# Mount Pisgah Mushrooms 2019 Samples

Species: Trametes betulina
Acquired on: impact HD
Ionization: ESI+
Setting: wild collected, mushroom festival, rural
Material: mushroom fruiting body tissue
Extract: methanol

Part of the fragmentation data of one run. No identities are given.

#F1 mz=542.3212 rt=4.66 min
184.0526 <100%>
104.0785 <27%>
542.3199 <15%>
185.0558 <7%>
124.9732 <6%>
86.0658 <6%>
524.3096 <4%>

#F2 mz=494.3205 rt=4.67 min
184.0529 <100%>
194.9832 <36%>
299.2449 <22%>
185.0564 <10%>
86.0649 <7%>
124.9750 <6%>
405.2567 <5%>
236.1347 <4%>
81.0407 <4%>
300.2473 <3%>

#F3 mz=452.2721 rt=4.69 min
311.2449 <100%>
312.2511 <26%>
280.2515 <17%>
299.2444 <8%>
154.9875 <7%>
313.2545 <6%>
281.2490 <5%>
95.0549 <5%>
83.0556 <5%>
237.2079 <5%>
109.0716 <5%>
98.9559 <4%>
163.1249 <4%>
121.0736 <3%>

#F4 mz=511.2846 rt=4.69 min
511.2856 <100%>
509.2866 <5%>
509.2447 <5%>
198.9565 <3%>
151.0495 <3%>
123.0886 <2%>
429.2531 <2%>
451.2748 <2%>
307.0858 <2%>
81.0378 <2%>
221.0982 <2%>
162.9755 <2%>
228.9674 <2%>
95.0611 <2%>
469.2994 <2%>

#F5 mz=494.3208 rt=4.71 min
184.0525 <100%>
104.0785 <17%>
494.3194 <12%>
236.1315 <9%>
124.9738 <8%>
185.0558 <6%>
120.0542 <5%>
219.1330 <4%>
476.3092 <4%>
86.0663 <4%>
247.1259 <4%>
311.2421 <4%>

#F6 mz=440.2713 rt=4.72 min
299.2443 <100%>
300.2504 <38%>
268.2480 <19%>
438.1917 <9%>
123.0921 <8%>
119.0552 <7%>
271.1544 <6%>
423.2805 <6%>
86.0673 <6%>
197.0700 <5%>
151.1284 <5%>
83.0561 <5%>
189.0657 <5%>
440.2687 <5%>
109.0369 <5%>
133.0415 <5%>
198.0313 <4%>
107.0590 <4%>
184.0562 <4%>
331.2121 <4%>
160.0704 <4%>
137.1075 <4%>
172.9978 <4%>
301.2547 <4%>
93.0383 <4%>
245.0942 <4%>

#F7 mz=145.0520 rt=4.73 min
128.0237 <100%>
145.0517 <19%>
129.0235 <8%>
105.0174 <5%>
130.0140 <4%>
84.9297 <3%>

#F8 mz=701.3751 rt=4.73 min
701.3720 <100%>
644.0097 <35%>
539.3145 <13%>
184.0506 <12%>
185.0798 <10%>
699.3685 <8%>
699.4221 <7%>
437.1973 <7%>
497.2878 <6%>
399.2434 <6%>
698.3901 <6%>
327.0952 <5%>
121.0691 <5%>
176.0415 <5%>

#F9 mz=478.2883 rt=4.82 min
337.2624 <100%>
338.2663 <24%>
306.2670 <21%>
95.0563 <6%>
263.2217 <5%>
307.2697 <5%>
121.0735 <5%>
109.0718 <4%>
123.0908 <4%>
172.9991 <4%>
339.2692 <4%>
107.0575 <4%>
93.0399 <4%>
135.0930 <4%>
98.9550 <3%>
245.2071 <3%>
163.1261 <3%>
81.0374 <3%>
154.9869 <3%>

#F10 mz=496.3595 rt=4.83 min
236.1325 <100%>
496.3588 <28%>
237.1345 <14%>
457.2258 <12%>
478.3486 <10%>
162.0906 <4%>
337.2608 <3%>

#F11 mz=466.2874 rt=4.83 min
325.2626 <100%>
326.2654 <30%>
381.2526 <14%>
95.0560 <10%>
121.0748 <6%>
135.0925 <5%>
365.2552 <5%>
294.2658 <5%>
97.0718 <4%>
81.0391 <4%>
463.2698 <3%>
327.2726 <3%>

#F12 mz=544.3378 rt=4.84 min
483.2439 <100%>
184.0535 <80%>
104.0784 <31%>
146.9578 <27%>
542.3205 <17%>
484.2446 <16%>
544.3353 <15%>
337.2639 <14%>
455.2751 <7%>
185.0540 <7%>
311.2473 <7%>
86.0665 <6%>
124.9728 <5%>
203.1595 <3%>
485.2539 <3%>
541.3115 <3%>
